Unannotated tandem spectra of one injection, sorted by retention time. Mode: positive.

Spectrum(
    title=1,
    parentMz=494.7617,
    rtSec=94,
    peak_list={104.1129: 0.35, 119.0833: 0.16, 184.0701: 1.00, 431.1899: 0.10, 459.3974: 0.32, 476.3183: 0.27, 476.3581: 0.32, 478.3248: 0.76}
)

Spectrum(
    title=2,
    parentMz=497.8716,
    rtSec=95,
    peak_list={86.0980: 0.05, 104.1077: 0.19, 105.1109: 0.06, 124.9998: 0.09, 166.0625: 0.03, 184.0731: 1.00, 185.0764: 0.33, 186.0776: 0.07, 314.2776: 0.05, 479.3317: 0.38, 480.3339: 0.14}
)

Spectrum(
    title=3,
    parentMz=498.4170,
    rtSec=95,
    peak_list={86.0980: 0.06, 104.1082: 0.25, 105.1112: 0.09, 124.9998: 0.09, 184.0733: 1.00, 185.0762: 0.50, 186.0777: 0.40, 314.2779: 0.03, 315.2785: 0.06, 421.2621: 0.03, 478.3288: 0.03, 480.3343: 0.72, 496.7645: 0.06}
)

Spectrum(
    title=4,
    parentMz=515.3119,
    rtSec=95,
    peak_list={86.0976: 0.01, 95.0887: 0.01, 104.1069: 0.09, 118.9211: 0.01, 124.9995: 0.01, 136.9316: 0.01, 162.9464: 0.02, 163.0161: 0.01, 184.0746: 0.01, 236.9765: 0.01, 240.0960: 0.02, 281.2451: 0.01, 295.1839: 0.01, 295.2001: 0.01, 313.2755: 0.04, 316.9479: 0.01, 346.0149: 0.01, 376.0162: 0.01, 419.1887: 0.02, 419.2654: 0.01, 431.1826: 0.04, 444.3931: 0.01, 475.2108: 0.02, 476.7690: 0.02, 478.2608: 0.04, 478.3281: 0.15, 479.3292: 0.01, 485.7767: 0.06, 496.3392: 0.01, 498.4153: 0.01, 513.6834: 0.01, 515.3125: 1.00}
)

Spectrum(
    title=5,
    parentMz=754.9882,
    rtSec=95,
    peak_list={104.1080: 0.04, 184.0740: 0.09, 459.2470: 0.21, 478.3321: 0.09, 496.3394: 0.83, 497.3465: 0.12, 518.3212: 1.00, 519.3270: 0.16, 754.9891: 0.32}
)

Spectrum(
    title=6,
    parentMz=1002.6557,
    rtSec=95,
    peak_list={459.2484: 0.02, 478.3292: 0.01, 496.3404: 0.14, 497.3442: 0.02, 510.3556: 0.01, 518.3220: 0.07, 991.6709: 0.41, 992.6726: 0.10, 1002.6550: 1.00}
)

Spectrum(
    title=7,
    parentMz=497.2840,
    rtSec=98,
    peak_list={86.0981: 0.07, 104.1080: 0.30, 105.1112: 0.12, 125.0003: 0.13, 166.0631: 0.05, 184.0732: 1.00, 185.0762: 0.52, 258.1103: 0.05, 313.2742: 0.04, 314.2779: 0.13, 420.2588: 0.06, 479.3324: 0.92, 495.7625: 0.09}
)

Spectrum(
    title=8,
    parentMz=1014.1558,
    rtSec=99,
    peak_list={459.2464: 0.31, 460.2500: 0.09, 518.3206: 1.00, 519.3235: 0.52, 1014.1490: 0.23}
)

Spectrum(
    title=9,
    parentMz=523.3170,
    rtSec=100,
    peak_list={86.0977: 0.03, 104.1076: 0.12, 105.1105: 0.03, 124.9997: 0.07, 184.0730: 1.00, 185.0760: 0.29, 340.2925: 0.03, 505.3461: 0.37, 521.6911: 0.03}
)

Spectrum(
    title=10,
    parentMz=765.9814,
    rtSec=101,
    peak_list={459.2469: 0.31, 518.3188: 1.00, 519.3263: 0.12, 765.9805: 0.21}
)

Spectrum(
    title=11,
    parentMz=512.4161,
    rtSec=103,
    peak_list={89.0607: 0.05, 133.0860: 0.09, 177.1140: 0.04, 184.0735: 0.21, 185.0761: 0.08, 186.0785: 0.08, 327.2035: 0.29, 393.3714: 0.04, 417.3774: 0.05, 423.3590: 0.05, 431.3894: 0.10, 441.3745: 0.25, 449.3949: 0.03, 459.3834: 0.31, 477.3921: 0.63, 494.3436: 0.06, 495.4019: 0.96, 496.3352: 0.04, 502.3504: 0.05, 512.4158: 1.00}
)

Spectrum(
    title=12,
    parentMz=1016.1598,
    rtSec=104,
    peak_list={104.1079: 0.01, 184.0733: 0.02, 459.2485: 0.02, 478.3260: 0.01, 485.2665: 0.01, 496.3406: 0.08, 497.3392: 0.03, 504.3526: 0.01, 510.3513: 0.01, 518.3208: 0.04, 519.3199: 0.02, 520.3304: 0.02, 522.3535: 0.05, 523.3560: 0.01, 544.3369: 0.06, 545.3433: 0.01, 546.3378: 0.01, 768.5010: 0.01, 789.4844: 0.01, 791.9793: 0.01, 952.5624: 0.01, 991.6455: 0.02, 991.6693: 0.03, 992.6710: 0.03, 1012.9055: 0.02, 1013.6440: 0.03, 1014.6548: 0.03, 1016.1595: 1.00}
)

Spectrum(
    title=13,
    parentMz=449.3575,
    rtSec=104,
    peak_list={131.0867: 0.04, 135.1242: 0.06, 279.2251: 0.08, 319.2771: 0.09, 329.1988: 0.09, 329.2099: 0.04, 389.2662: 0.05, 389.3327: 0.19, 390.2711: 1.00, 403.3509: 0.19, 403.3625: 0.03, 413.3413: 0.74, 413.3632: 0.07, 431.3422: 0.78}
)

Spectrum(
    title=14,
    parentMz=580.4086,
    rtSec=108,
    peak_list={184.0735: 0.13, 504.3437: 0.07, 522.3546: 1.00, 580.4079: 0.14}
)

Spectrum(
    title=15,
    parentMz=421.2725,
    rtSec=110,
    peak_list={104.1069: 0.05, 112.9940: 0.11, 125.0067: 0.05, 136.9339: 0.08, 143.1575: 0.06, 149.0352: 0.03, 166.0571: 0.04, 181.0233: 0.04, 184.0717: 0.16, 184.0850: 0.09, 185.0749: 0.10, 192.9623: 0.07, 222.0172: 0.08, 236.9804: 0.04, 240.0992: 0.13, 272.1469: 0.05, 279.7690: 0.04, 281.1576: 1.00, 281.1851: 0.05, 296.0646: 0.06, 303.2035: 0.05, 303.2289: 0.30, 314.0046: 0.13, 319.1928: 0.47, 320.1966: 0.84, 321.2115: 0.35, 322.2138: 0.07, 361.2559: 0.08, 376.2808: 0.04, 403.3153: 0.14, 403.3434: 0.04, 421.2775: 0.53}
)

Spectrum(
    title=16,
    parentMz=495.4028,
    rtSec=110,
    peak_list={95.0854: 0.02, 121.1045: 0.03, 131.0854: 0.02, 133.1029: 0.02, 184.0743: 0.05, 185.1322: 0.03, 191.1802: 0.02, 201.1264: 0.02, 203.1803: 0.03, 229.1503: 0.04, 279.2289: 0.05, 305.2458: 0.06, 317.2523: 0.06, 319.2032: 0.03, 319.2648: 0.03, 325.2697: 0.03, 333.2708: 0.03, 335.2532: 0.05, 341.3048: 0.02, 343.2643: 0.02, 347.2810: 0.08, 357.3465: 0.02, 361.3082: 0.04, 393.3784: 0.04, 413.3746: 0.03, 417.3760: 0.07, 423.3538: 0.04, 431.3912: 0.12, 441.3678: 0.39, 442.3412: 0.07, 459.3838: 0.40, 460.3741: 0.08, 477.3103: 0.03, 477.3907: 0.60, 478.3253: 0.03, 495.4046: 1.00}
)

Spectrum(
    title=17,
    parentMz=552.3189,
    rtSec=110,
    peak_list={81.0714: 0.13, 95.0844: 0.12, 97.1058: 0.12, 104.1060: 0.03, 120.9684: 0.03, 184.0727: 0.21, 187.1416: 0.34, 223.1680: 0.14, 283.1942: 0.11, 295.2249: 0.27, 319.1967: 0.34, 320.1924: 0.11, 321.2110: 0.23, 417.3727: 0.06, 428.9834: 0.07, 432.2872: 0.07, 473.0506: 0.20, 491.2466: 0.28, 492.1406: 0.14, 492.1595: 0.75, 492.3327: 0.14, 493.2484: 0.14, 493.2773: 0.21, 499.3815: 0.21, 499.4090: 0.07, 509.2518: 0.25, 509.2763: 0.21, 517.3729: 0.21, 517.4052: 1.00, 517.4280: 0.28, 534.4665: 0.29, 535.3684: 0.15, 535.3976: 0.54, 535.4146: 0.29, 535.4292: 0.64, 535.4615: 0.07}
)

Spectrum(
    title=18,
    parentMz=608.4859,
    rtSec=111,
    peak_list={104.1058: 0.03, 184.0741: 0.14, 201.1633: 0.04, 277.2175: 0.10, 279.2332: 0.39, 293.2076: 0.05, 295.2296: 0.06, 307.2298: 0.04, 389.3316: 0.04, 389.3454: 0.05, 397.3023: 0.06, 399.3205: 0.05, 401.3343: 0.07, 401.3509: 0.04, 425.3327: 0.05, 429.3394: 0.05, 443.3473: 0.04, 444.3327: 0.04, 447.3520: 0.04, 449.3273: 0.05, 451.3392: 0.03, 461.3555: 0.04, 477.3591: 0.05, 479.3523: 0.04, 492.2685: 0.04, 519.4172: 0.06, 527.4511: 0.05, 537.4382: 0.11, 545.4608: 0.14, 548.2991: 0.06, 548.3378: 0.06, 555.4460: 0.38, 573.4495: 0.95, 575.2913: 0.10, 590.2648: 0.04, 591.4649: 1.00}
)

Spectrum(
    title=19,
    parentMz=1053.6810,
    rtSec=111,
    peak_list={473.2633: 0.02, 480.3385: 0.01, 485.2697: 0.02, 486.2899: 0.01, 518.3265: 0.01, 522.3506: 0.01, 524.3820: 0.01, 532.3364: 0.10, 533.3289: 0.01, 544.3362: 0.11, 545.3536: 0.01, 783.4921: 0.01, 1039.6923: 0.01, 1040.6824: 0.01, 1050.3486: 0.01, 1053.6802: 1.00}
)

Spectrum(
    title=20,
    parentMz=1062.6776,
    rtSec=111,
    peak_list={104.1049: 0.01, 485.2797: 0.02, 496.3379: 0.03, 518.3198: 0.02, 522.3566: 0.20, 544.3365: 0.35, 545.3457: 0.05, 546.3376: 0.02, 560.2879: 0.01, 570.3500: 0.02, 594.3514: 0.02, 801.9764: 0.03, 1002.5361: 0.03, 1026.5868: 0.02, 1044.6862: 0.01, 1062.6807: 1.00}
)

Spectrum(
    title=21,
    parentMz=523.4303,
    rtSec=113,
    peak_list={86.0977: 0.05, 104.1079: 0.23, 105.1112: 0.06, 124.9999: 0.07, 184.0732: 1.00, 185.0761: 0.31, 340.2918: 0.06, 446.2740: 0.03, 505.3472: 0.58, 521.6942: 0.05}
)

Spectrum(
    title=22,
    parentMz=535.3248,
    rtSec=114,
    peak_list={104.1082: 0.04, 119.0868: 0.03, 162.9448: 0.01, 184.0741: 0.01, 240.0982: 0.01, 255.1543: 0.02, 277.2121: 0.03, 279.2295: 0.02, 295.2288: 0.03, 309.1990: 0.01, 321.2032: 0.02, 339.2492: 0.03, 339.3245: 0.01, 397.1762: 0.01, 419.2365: 0.01, 445.1939: 0.01, 457.2119: 0.01, 475.2421: 0.03, 475.2790: 0.02, 475.3145: 0.03, 476.2371: 0.03, 476.2715: 0.03, 477.1799: 0.03, 492.3415: 0.03, 500.3750: 0.03, 504.3383: 0.02, 505.3451: 0.01, 505.7950: 0.01, 517.3853: 0.04, 517.4280: 0.01, 518.2556: 0.16, 518.2980: 0.01, 518.3923: 0.02, 523.3564: 0.01, 533.5996: 0.02, 535.3254: 1.00}
)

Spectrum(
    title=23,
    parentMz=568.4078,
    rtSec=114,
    peak_list={184.0724: 0.16, 492.3441: 0.06, 509.2632: 0.03, 510.3554: 1.00, 568.4072: 0.17}
)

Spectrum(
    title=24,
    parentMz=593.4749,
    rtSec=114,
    peak_list={277.2162: 0.04, 279.2312: 0.10, 280.2367: 0.04, 389.3424: 0.06, 401.3406: 0.03, 403.3571: 0.06, 433.3271: 0.02, 435.3514: 0.05, 461.3531: 0.05, 475.3755: 0.04, 510.3594: 0.03, 521.4371: 0.06, 533.3474: 0.16, 539.4465: 0.07, 557.4536: 0.37, 558.4558: 0.31, 575.4652: 0.74, 576.4712: 0.09, 593.4738: 1.00}
)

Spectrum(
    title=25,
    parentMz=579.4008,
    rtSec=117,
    peak_list={59.0630: 0.04, 104.1065: 0.01, 162.9440: 0.01, 184.0733: 0.02, 245.2263: 0.01, 299.1551: 0.01, 319.1975: 0.01, 337.2019: 0.01, 355.2140: 0.05, 401.3500: 0.01, 419.3581: 0.01, 437.3552: 0.01, 439.7761: 0.02, 441.3516: 0.01, 458.1962: 0.01, 463.3357: 0.01, 463.3737: 0.01, 480.3416: 0.11, 496.3429: 0.01, 503.3301: 0.01, 519.1784: 0.02, 519.2468: 0.01, 519.3072: 0.01, 519.3207: 0.03, 519.3516: 0.01, 521.3438: 0.08, 521.4514: 0.01, 526.3841: 0.01, 543.4691: 0.01, 544.4146: 0.01, 561.3586: 0.01, 561.3922: 0.01, 561.4219: 0.02, 561.4850: 0.15, 562.3027: 0.02, 579.3993: 1.00}
)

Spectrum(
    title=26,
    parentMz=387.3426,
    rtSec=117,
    peak_list={69.0674: 0.06, 88.1162: 0.14, 95.1018: 0.15, 100.1186: 0.19, 105.0668: 0.04, 123.1166: 0.04, 128.1622: 0.17, 137.0936: 0.04, 155.1213: 0.05, 157.0814: 0.19, 163.1435: 0.05, 173.1211: 0.05, 173.1314: 0.15, 233.0419: 0.23, 245.2296: 0.35, 281.2491: 0.69, 327.0803: 1.00, 327.2171: 0.20, 342.1915: 0.14, 369.3147: 0.50, 369.3272: 0.66, 370.1196: 0.29}
)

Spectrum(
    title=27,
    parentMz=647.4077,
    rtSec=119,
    peak_list={59.0621: 0.01, 104.1081: 0.04, 124.9983: 0.01, 135.1160: 0.01, 164.0759: 0.01, 184.0738: 0.18, 185.0766: 0.04, 195.0721: 0.01, 315.2271: 0.01, 319.1870: 0.02, 475.3477: 0.01, 480.3305: 0.01, 527.3078: 0.01, 543.2656: 0.02, 548.3775: 0.10, 587.2695: 0.05, 587.3079: 0.05, 587.3696: 0.02, 587.3965: 0.03, 587.4332: 0.02, 588.3144: 0.01, 589.4772: 0.01, 603.4583: 0.01, 611.4557: 0.01, 612.4560: 0.02, 612.4857: 0.02, 615.4514: 0.03, 629.4360: 0.01, 629.5104: 0.01, 630.4828: 0.01, 647.4169: 1.00}
)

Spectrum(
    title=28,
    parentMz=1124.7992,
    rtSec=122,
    peak_list={473.2623: 0.07, 530.3566: 0.11, 532.3354: 1.00, 1124.8041: 0.99}
)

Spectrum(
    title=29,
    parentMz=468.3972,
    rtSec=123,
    peak_list={89.0622: 0.04, 133.0849: 0.04, 283.1752: 0.29, 296.2898: 0.04, 327.2885: 0.27, 391.3564: 0.15, 396.3410: 0.03, 397.3445: 0.13, 405.3673: 0.24, 415.3563: 1.00, 433.3698: 0.81, 450.2974: 0.14, 450.3625: 0.03, 451.3725: 0.44, 468.3956: 0.82}
)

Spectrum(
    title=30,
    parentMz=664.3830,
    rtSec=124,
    peak_list={105.0709: 0.05, 184.0735: 0.29, 219.1743: 0.05, 259.1617: 0.05, 265.1139: 0.06, 295.1252: 0.09, 351.1935: 0.08, 369.3543: 0.03, 399.1728: 0.05, 407.2387: 0.06, 517.2159: 0.15, 517.2481: 0.11, 527.3099: 0.07, 529.4215: 0.03, 531.2775: 0.03, 535.2381: 0.21, 535.2702: 0.03, 547.4568: 0.07, 560.2834: 0.12, 573.3035: 0.08, 604.3144: 0.08, 647.3593: 1.00, 647.4216: 0.04, 647.4866: 0.08}
)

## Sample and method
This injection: run type: pooled QC
Dataset: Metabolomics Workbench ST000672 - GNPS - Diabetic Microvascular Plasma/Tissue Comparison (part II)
